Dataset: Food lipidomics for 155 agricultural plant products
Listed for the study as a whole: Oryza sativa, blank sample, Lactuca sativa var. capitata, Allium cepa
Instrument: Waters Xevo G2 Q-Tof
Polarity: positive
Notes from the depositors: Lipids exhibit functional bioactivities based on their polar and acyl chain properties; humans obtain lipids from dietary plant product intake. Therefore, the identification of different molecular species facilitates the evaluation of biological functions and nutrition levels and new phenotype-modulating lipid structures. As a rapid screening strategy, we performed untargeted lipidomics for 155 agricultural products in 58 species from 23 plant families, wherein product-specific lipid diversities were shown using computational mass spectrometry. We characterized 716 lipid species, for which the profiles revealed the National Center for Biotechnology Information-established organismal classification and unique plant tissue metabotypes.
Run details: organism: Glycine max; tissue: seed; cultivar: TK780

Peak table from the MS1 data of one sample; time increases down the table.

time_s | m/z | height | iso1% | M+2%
328 | 780.560 | 7.5e2 | - | -
328 | 157.086 | 6.9e2 | - | -
328 | 199.094 | 6.4e2 | - | -
330 | 938.768 | 1.9e3 | - | -
330 | 867.690 | 1.6e3 | - | -
330 | 939.733 | 1.4e3 | - | -
330 | 995.784 | 1.1e3 | - | -
330 | 1010.739 | 9.7e2 | - | -
330 | 816.659 | 8.1e2 | - | -
330 | 996.761 | 7.6e2 | - | -
330 | 888.709 | 7.2e2 | - | -
330 | 255.157 | 7.0e2 | - | -
330 | 166.959 | 6.5e2 | - | -
332 | 964.747 | 1.5e3 | - | -
332 | 183.103 | 1.4e3 | - | -
332 | 913.718 | 1.1e3 | - | -
332 | 859.612 | 6.8e2 | - | -
332 | 213.148 | 6.3e2 | - | -
332 | 205.087 | 6.0e2 | - | -
332 | 870.612 | 5.7e2 | - | -
333 | 923.689 | 2.1e3 | - | -
333 | 586.539 | 1.6e3 | - | -
333 | 984.777 | 1.3e3 | 82 | -
333 | 912.731 | 1.2e3 | - | -
333 | 201.114 | 8.4e2 | - | -
333 | 715.504 | 7.7e2 | - | -
334 | 149.931 | 1.9e3 | - | -
334 | 427.382 | 1.3e3 | - | -
334 | 917.715 | 9.3e2 | - | -
334 | 155.107 | 9.1e2 | - | -
334 | 399.346 | 6.2e2 | - | -
334 | 906.687 | 5.9e2 | - | -
336 | 884.702 | 2.3e3 | - | -
336 | 875.709 | 2.2e3 | - | -
336 | 949.698 | 1.8e3 | - | -
336 | 960.761 | 1.8e3 | 87 | -
336 | 885.717 | 1.2e3 | - | -
336 | 953.734 | 1.1e3 | - | -
336 | 937.753 | 7.7e2 | - | -
336 | 814.642 | 7.5e2 | - | -
